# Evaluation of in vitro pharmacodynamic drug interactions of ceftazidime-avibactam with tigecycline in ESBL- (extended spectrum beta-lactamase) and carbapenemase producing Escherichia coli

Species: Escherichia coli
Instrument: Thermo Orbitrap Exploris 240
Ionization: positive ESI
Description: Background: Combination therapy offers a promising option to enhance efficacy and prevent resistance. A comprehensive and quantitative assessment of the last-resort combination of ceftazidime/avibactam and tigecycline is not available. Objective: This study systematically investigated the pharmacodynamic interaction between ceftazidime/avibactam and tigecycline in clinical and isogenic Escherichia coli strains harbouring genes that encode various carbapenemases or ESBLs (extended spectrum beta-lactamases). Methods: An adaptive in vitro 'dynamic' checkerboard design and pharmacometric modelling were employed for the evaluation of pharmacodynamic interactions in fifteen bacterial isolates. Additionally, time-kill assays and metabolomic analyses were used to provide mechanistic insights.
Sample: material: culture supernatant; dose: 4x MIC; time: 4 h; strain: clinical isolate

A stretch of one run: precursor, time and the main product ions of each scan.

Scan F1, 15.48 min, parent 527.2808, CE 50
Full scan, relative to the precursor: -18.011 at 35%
70.0649 (rel. 100), 84.0808 (rel. 50), 113.9880 (rel. 15), 516.8858 (rel. 17)

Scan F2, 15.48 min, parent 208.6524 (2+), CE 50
53.3326 (rel. 6), 70.0651 (rel. 38), 82.5747 (rel. 6), 84.0443 (rel. 13), 84.0810 (rel. 18), 86.0967 (rel. 15), 107.1469 (rel. 6), 144.6759 (rel. 5), 151.7429 (rel. 6), 154.2325 (rel. 6), 175.7682 (rel. 5), 181.0968 (rel. 8), 228.3951 (rel. 20), 228.4261 (rel. 100), 398.1456 (rel. 5)

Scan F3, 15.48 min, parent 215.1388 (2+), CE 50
60.0556 (rel. 6), 70.0650 (rel. 100), 71.0685 (rel. 3), 72.0808 (rel. 7), 175.1190 (rel. 4), 215.1397 (rel. 2)

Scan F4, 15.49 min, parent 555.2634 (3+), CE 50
174.2779 (rel. 10), 187.1076 (rel. 16), 228.4082 (rel. 100), 228.4391 (rel. 22), 302.9495 (rel. 10), 510.7780 (rel. 12), 605.7816 (rel. 17), 608.6608 (rel. 12), 739.8447 (rel. 14)

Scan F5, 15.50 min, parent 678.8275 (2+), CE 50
228.4090 (rel. 100), 228.4393 (rel. 19), 249.4239 (rel. 8), 841.5107 (rel. 9)

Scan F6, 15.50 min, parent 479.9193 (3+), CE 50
228.4077 (rel. 100), 475.8922 (rel. 15), 788.5552 (rel. 18), 1000.8928 (rel. 21), 1168.3708 (rel. 17), 1403.9222 (rel. 16)

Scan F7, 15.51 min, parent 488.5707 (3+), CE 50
228.4030 (rel. 100), 228.4356 (rel. 73), 242.6562 (rel. 21), 354.6334 (rel. 22), 621.8633 (rel. 22), 658.3123 (rel. 23), 1023.8631 (rel. 27), 1062.0720 (rel. 25)

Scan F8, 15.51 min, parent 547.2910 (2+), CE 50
129.1029 (rel. 10), 148.0876 (rel. 6), 216.9067 (rel. 7), 228.4175 (rel. 100), 276.6166 (rel. 6), 457.7396 (rel. 7), 609.3077 (rel. 20), 1007.8983 (rel. 8), 1082.9880 (rel. 8)

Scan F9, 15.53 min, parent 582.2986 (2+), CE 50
170.0983 (rel. 17), 171.0779 (rel. 16), 197.1044 (rel. 27), 227.7937 (rel. 16), 228.4226 (rel. 100), 304.9203 (rel. 17), 582.2951 (rel. 33), 950.4706 (rel. 21)

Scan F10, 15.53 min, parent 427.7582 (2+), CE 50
110.0714 (rel. 10), 148.4314 (rel. 5), 149.4078 (rel. 5), 172.8017 (rel. 6), 228.4068 (rel. 100), 228.4391 (rel. 30), 252.9543 (rel. 5), 315.1736 (rel. 8), 469.0981 (rel. 6), 691.0215 (rel. 6), 729.2890 (rel. 6)

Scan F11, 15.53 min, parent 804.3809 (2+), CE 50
214.7747 (rel. 12), 217.6836 (rel. 13), 228.3988 (rel. 36), 228.4301 (rel. 100), 318.9273 (rel. 15), 467.3338 (rel. 14), 804.3846 (rel. 36)

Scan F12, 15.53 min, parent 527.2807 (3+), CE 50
217.9197 (rel. 37), 228.3867 (rel. 45), 228.4068 (rel. 100), 228.4609 (rel. 58), 436.3018 (rel. 38), 447.1666 (rel. 43), 502.6125 (rel. 33), 640.8451 (rel. 51), 654.8424 (rel. 55), 903.7827 (rel. 37)

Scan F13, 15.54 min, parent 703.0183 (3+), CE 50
155.4768 (rel. 20), 195.3933 (rel. 20), 228.4057 (rel. 100), 228.4367 (rel. 32), 263.3424 (rel. 17), 331.0063 (rel. 17), 333.1045 (rel. 18), 403.0361 (rel. 21), 578.6835 (rel. 18), 703.0179 (rel. 69), 1913.8057 (rel. 27)

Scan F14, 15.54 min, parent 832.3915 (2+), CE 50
228.4014 (rel. 100), 228.4335 (rel. 100), 279.0798 (rel. 9), 726.8635 (rel. 9), 832.3911 (rel. 27), 1149.5671 (rel. 12), 1183.9553 (rel. 10), 1593.7484 (rel. 12)

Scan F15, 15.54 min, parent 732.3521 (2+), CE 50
152.9113 (rel. 42), 176.7913 (rel. 48), 187.4632 (rel. 47), 228.4046 (rel. 100), 228.4323 (rel. 87), 285.7665 (rel. 45), 422.6186 (rel. 50), 557.8782 (rel. 56), 616.7811 (rel. 50), 688.2476 (rel. 48), 732.3521 (rel. 78), 1432.7809 (rel. 53)

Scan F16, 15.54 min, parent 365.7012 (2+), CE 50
112.5310 (rel. 28), 122.1574 (rel. 29), 143.6369 (rel. 30), 143.9947 (rel. 27), 151.8073 (rel. 30), 164.8298 (rel. 28), 228.4239 (rel. 100), 355.0164 (rel. 26), 500.6158 (rel. 28), 603.7194 (rel. 33), 662.5746 (rel. 30)

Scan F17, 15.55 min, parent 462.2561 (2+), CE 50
112.0871 (rel. 42), 127.0868 (rel. 73), 129.1022 (rel. 45), 130.0859 (rel. 27), 147.1132 (rel. 38), 155.0810 (rel. 31), 169.1099 (rel. 43), 171.0771 (rel. 38), 228.4112 (rel. 80), 228.4388 (rel. 26), 244.1667 (rel. 50), 257.1708 (rel. 31), 301.1877 (rel. 34), 376.6231 (rel. 23), 427.2376 (rel. 27), 438.2130 (rel. 37), 455.2363 (rel. 100), 462.2604 (rel. 40), 578.3072 (rel. 27), 595.3334 (rel. 48), 652.3492 (rel. 62), 680.3464 (rel. 60)

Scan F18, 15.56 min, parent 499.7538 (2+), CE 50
119.5878 (rel. 26), 122.4719 (rel. 32), 127.0864 (rel. 31), 228.4001 (rel. 72), 228.4321 (rel. 100), 270.1835 (rel. 35), 290.1966 (rel. 26), 295.1458 (rel. 27), 346.9195 (rel. 25), 362.5359 (rel. 25), 447.0974 (rel. 28), 549.4625 (rel. 26), 645.3242 (rel. 31)

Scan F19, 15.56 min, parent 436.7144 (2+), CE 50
94.1956 (rel. 5), 95.1409 (rel. 6), 112.0866 (rel. 5), 176.6882 (rel. 6), 228.4174 (rel. 100), 233.6842 (rel. 5), 256.6482 (rel. 6)

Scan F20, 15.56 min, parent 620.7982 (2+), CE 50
134.3537 (rel. 5), 228.4171 (rel. 100), 250.0845 (rel. 5), 325.1821 (rel. 5)

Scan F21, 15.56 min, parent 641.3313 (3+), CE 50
206.8261 (rel. 18), 217.0170 (rel. 18), 228.4093 (rel. 100), 247.0427 (rel. 17), 641.3298 (rel. 39), 1191.3087 (rel. 24)

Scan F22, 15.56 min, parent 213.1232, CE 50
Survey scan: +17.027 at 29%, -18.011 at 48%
58.0652 (rel. 100), 94.1040 (rel. 48), 100.0394 (rel. 46), 213.1263 (rel. 55)

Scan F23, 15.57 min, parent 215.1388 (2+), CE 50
60.0556 (rel. 3), 70.0650 (rel. 100), 72.0807 (rel. 4), 116.0704 (rel. 2), 215.1391 (rel. 4), 228.4052 (rel. 2)

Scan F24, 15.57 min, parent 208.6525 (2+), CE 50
54.4170 (rel. 5), 58.3908 (rel. 5), 70.0650 (rel. 60), 84.0439 (rel. 6), 84.0807 (rel. 53), 86.0963 (rel. 15), 111.6253 (rel. 5), 112.0869 (rel. 8), 228.4175 (rel. 100), 410.7911 (rel. 6)

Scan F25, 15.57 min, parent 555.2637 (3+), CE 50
200.8572 (rel. 12), 228.4170 (rel. 100), 605.7847 (rel. 20), 682.4581 (rel. 13), 884.7816 (rel. 12), 984.0216 (rel. 14), 1374.3492 (rel. 18)

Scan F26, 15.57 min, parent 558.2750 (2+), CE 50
127.6624 (rel. 25), 129.1024 (rel. 40), 180.9313 (rel. 21), 228.4040 (rel. 100), 228.4354 (rel. 65), 295.8193 (rel. 25)

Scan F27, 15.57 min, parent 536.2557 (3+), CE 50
228.4094 (rel. 100), 228.4407 (rel. 14), 283.6119 (rel. 9), 392.5247 (rel. 9), 646.7470 (rel. 10)

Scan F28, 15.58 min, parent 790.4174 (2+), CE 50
166.1466 (rel. 15), 193.3323 (rel. 16), 213.7562 (rel. 16), 223.9927 (rel. 16), 228.3620 (rel. 29), 228.4172 (rel. 100), 228.4475 (rel. 31), 228.4947 (rel. 18), 307.8881 (rel. 16), 395.8775 (rel. 16), 713.7821 (rel. 18), 790.4233 (rel. 39), 793.9055 (rel. 15), 990.5109 (rel. 18)

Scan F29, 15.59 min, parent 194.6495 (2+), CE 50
53.4518 (rel. 7), 54.5803 (rel. 6), 70.0654 (rel. 6), 84.0806 (rel. 86), 86.0965 (rel. 19), 133.7190 (rel. 8), 178.9409 (rel. 6), 180.8024 (rel. 6), 228.3955 (rel. 21), 228.4269 (rel. 100), 243.1703 (rel. 6), 246.9834 (rel. 6)

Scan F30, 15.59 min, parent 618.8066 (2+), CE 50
158.2665 (rel. 19), 185.5193 (rel. 21), 197.1033 (rel. 26), 228.3978 (rel. 30), 228.4288 (rel. 100), 237.6723 (rel. 19), 427.8951 (rel. 18), 618.8096 (rel. 41), 922.1274 (rel. 21)
